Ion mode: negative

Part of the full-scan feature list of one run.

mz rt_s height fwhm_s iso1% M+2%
469.851 1116 1.9e5 10 - -
401.077 1116 1.9e5 6 - -
231.943 1116 1.9e5 3 - -
601.806 1116 1.8e5 6 - -
70.313 1116 1.8e5 7 - -
91.638 1116 1.7e5 25 - -
813.739 1116 1.6e5 25 - -
931.028 1116 1.5e5 7 - -
655.293 1116 1.4e5 4 48 -
600.818 1116 1.4e5 9 - -
225.969 1116 1.3e5 8 - -
182.924 1116 1.2e5 12 - -
87.974 1116 1.1e5 12 - -
354.860 1116 1.0e5 4 - -
311.931 1116 1.0e5 7 - -
350.930 1116 1.0e5 19 - -
390.924 1116 9.4e4 6 - -
284.959 1116 9.3e4 10 - -
354.893 1116 9.2e4 12 - -
386.881 1116 8.3e4 6 - -
360.895 1116 6.2e4 15 - -
527.331 1117 1.8e5 11 76 -
420.865 1117 9.8e4 4 - -
489.854 1117 8.0e4 21 - -
293.177 1117 5.9e4 3 - -
124.972 1117 3.4e5 38 - -
754.423 1117 3.0e5 15 - -
767.753 1117 2.4e5 10 - -
873.720 1117 2.3e5 9 - -
288.888 1117 1.1e5 3 - -
417.862 1117 1.0e5 6 - -
114.020 1117 9.2e4 7 - -
87.009 1117 8.9e4 13 - -
383.890 1117 8.2e4 26 - -
454.353 1118 2.4e5 4 - -
190.944 1119 6.0e5 36 - -
257.922 1119 3.7e5 29 - -
567.832 1119 1.9e5 23 - -
85.752 1119 1.3e5 9 - -
151.958 1119 1.2e5 9 - -
355.902 1119 1.2e5 7 - -
364.881 1119 1.1e5 6 - -
509.843 1119 9.9e4 9 - -
100.959 1119 9.6e4 26 - -
772.752 1120 4.1e5 25 - -
191.951 1120 3.7e5 38 - -
228.916 1120 2.2e5 4 - -
984.181 1120 2.0e5 22 - -
189.007 1120 1.5e5 16 - -
634.300 1120 1.0e5 17 - -
166.900 1120 1.0e5 13 - -
84.991 1120 8.5e4 7 - -
400.826 1120 6.8e4 19 - -
540.821 1120 6.6e4 6 - -
646.791 1120 5.6e4 6 - -
131.035 1120 5.5e4 9 - -
478.858 1122 6.7e4 23 - -
438.867 1122 5.5e4 7 - -
228.923 1123 4.6e5 15 - -
162.954 1123 3.6e5 16 - -
188.931 1123 2.8e5 12 - -
335.065 1123 7.6e4 3 - -
288.888 1123 7.1e4 9 - -
167.014 1123 6.4e4 7 - -
284.959 1123 6.3e4 7 - -
268.808 1123 5.4e4 3 - -
372.894 1125 1.2e5 22 - -
96.978 1125 1.1e5 9 - -
334.924 1125 8.5e4 10 - -
389.872 1125 5.8e4 3 - -
303.904 1125 5.1e4 6 - -
418.906 1125 5.0e4 4 - -
228.948 1126 1.4e5 4 - -
456.895 1126 4.2e4 12 - -
228.917 1127 1.5e5 6 - -
873.720 1127 1.0e5 6 - -
334.870 1127 7.9e4 6 - -
586.819 1127 7.6e4 11 - -
386.882 1127 5.3e4 6 - -
294.877 1127 4.7e4 4 - -
352.947 1127 4.4e4 4 - -
759.766 1129 1.2e5 7 - -
754.423 1129 1.1e5 7 - -
100.959 1129 8.4e4 10 - -
85.986 1129 7.9e4 16 - -
347.877 1129 7.8e4 6 - -
707.775 1129 5.7e4 7 - -
286.923 1129 4.2e4 6 - -
229.025 1130 1.7e5 9 - -
979.349 1130 1.2e5 9 - -
166.950 1130 8.3e4 10 - -
167.015 1130 5.6e4 10 - -
697.443 1130 4.9e4 6 - -
356.886 1130 4.8e4 6 - -
438.866 1130 4.4e4 10 - -
312.902 1130 4.4e4 10 - -
123.902 1132 7.3e4 30 - -
100.982 1132 6.4e4 16 - -
103.028 1132 6.3e4 6 - -
232.925 1132 5.6e4 14 - -
